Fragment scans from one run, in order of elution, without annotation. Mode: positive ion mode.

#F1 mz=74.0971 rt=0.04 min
56.0504 13
57.0344 3
58.0297 3
74.0973 100

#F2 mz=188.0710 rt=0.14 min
69.0344 6
80.0501 15
81.0343 100
82.0376 14
83.0499 7
87.0446 5
88.0221 6
90.0179 4
94.0659 38
95.0498 22
98.0610 6
100.0764 15
105.0706 6
108.0448 5
110.0607 6
115.0549 5
126.0554 5
128.0716 23
129.0558 5
132.0815 6
133.0761 4
142.0508 4
142.0866 6
143.0714 4
146.0603 13
146.0823 4
147.0555 7
160.0645 4
160.0763 27
161.0715 22
161.1073 4
170.0607 7
170.0817 27
170.1180 7
171.0556 14
188.0700 74

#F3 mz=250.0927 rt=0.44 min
98.9849 100
116.9953 3
161.0713 5
173.0714 13
174.9930 6
187.0873 8
203.0825 5
205.0986 3
215.0820 17
233.0926 13

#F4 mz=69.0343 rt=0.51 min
53.0031 20
54.0560 1
69.0344 100

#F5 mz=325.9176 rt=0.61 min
52.0645 3
85.0290 5
96.0205 4
98.1023 4
98.9849 5
160.0130 5
169.0201 6
181.0185 5
210.8909 7
211.0303 5
228.9023 7
232.9083 5
246.9147 19
256.9035 30
274.9077 100
283.0509 6
284.8983 7
292.0573 6
292.9166 77
302.9034 41
306.0552 30
320.9150 9

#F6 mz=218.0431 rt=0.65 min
72.0816 100
130.0865 60
201.1601 25
218.0433 64

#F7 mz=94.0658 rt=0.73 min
53.0394 1
54.0347 1
67.0552 3
68.0504 9
71.0299 1
80.0351 1
94.0659 100

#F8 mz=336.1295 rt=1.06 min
69.0343 11
70.0660 39
72.0817 27
81.0342 13
82.0659 9
84.0816 24
85.0293 19
86.0610 11
97.0292 35
98.0611 10
110.0971 17
114.0555 21
128.0714 12
128.1076 26
138.0556 13
150.0556 10
150.0919 15
154.0867 53
156.0661 11
158.0816 11
172.0975 17
174.0767 19
174.1132 57
180.0658 12
228.1236 13
246.1335 13
253.1187 31
272.1137 10
276.1082 9
300.1086 9
301.1406 17
318.1200 100
318.1559 16
319.1214 22
319.1535 16
336.1284 61

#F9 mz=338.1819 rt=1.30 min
69.0344 13
70.0661 31
72.0815 6
80.0502 5
81.0341 18
84.0815 21
85.0291 22
86.0970 18
87.0445 8
88.0763 7
95.0609 6
97.0289 15
98.0606 7
107.0497 51
109.0291 5
110.0720 5
121.0655 66
123.0807 6
128.0711 25
130.0866 8
130.1232 100
131.1269 6
138.0923 28
176.0710 25
176.1286 94
177.1023 6
177.1326 7
186.0765 15
232.1300 19
249.1250 5
302.1253 7
302.1599 7
320.1322 14
320.1703 16
321.1443 19
338.1783 82

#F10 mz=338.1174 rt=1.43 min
60.0817 23
67.0425 47
68.0459 3
98.0065 4
125.0173 91
126.0262 11
127.0330 24
141.0008 2
202.0741 11
235.0541 94
236.0573 16
251.0495 2
294.1277 100
295.1309 23
338.1176 30

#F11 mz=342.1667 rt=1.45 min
69.0344 22
70.0660 90
72.0815 9
73.0291 11
81.0343 11
84.0816 99
85.0292 83
97.0291 15
107.0497 57
116.0710 18
121.0658 12
127.0395 37
130.0870 20
134.0605 10
137.0602 53
145.0502 43
147.0765 12
148.1126 10
150.0556 16
152.0712 24
163.0607 80
163.0872 9
176.1076 15
181.0993 12
202.0867 43
219.1138 61
220.1165 10
244.0974 24
244.1304 21
261.1236 23
264.1349 18
265.1190 100
266.1228 14
307.1298 40
324.1466 28
325.1408 40

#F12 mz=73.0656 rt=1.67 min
53.0032 5
53.0395 6
55.0189 4
55.0552 100
56.0504 24
56.0585 12
57.0345 8
58.0423 3
73.0657 61

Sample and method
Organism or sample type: Cyrtopodium glutiniferum
Instrument: Q Exactive Plus
Preparation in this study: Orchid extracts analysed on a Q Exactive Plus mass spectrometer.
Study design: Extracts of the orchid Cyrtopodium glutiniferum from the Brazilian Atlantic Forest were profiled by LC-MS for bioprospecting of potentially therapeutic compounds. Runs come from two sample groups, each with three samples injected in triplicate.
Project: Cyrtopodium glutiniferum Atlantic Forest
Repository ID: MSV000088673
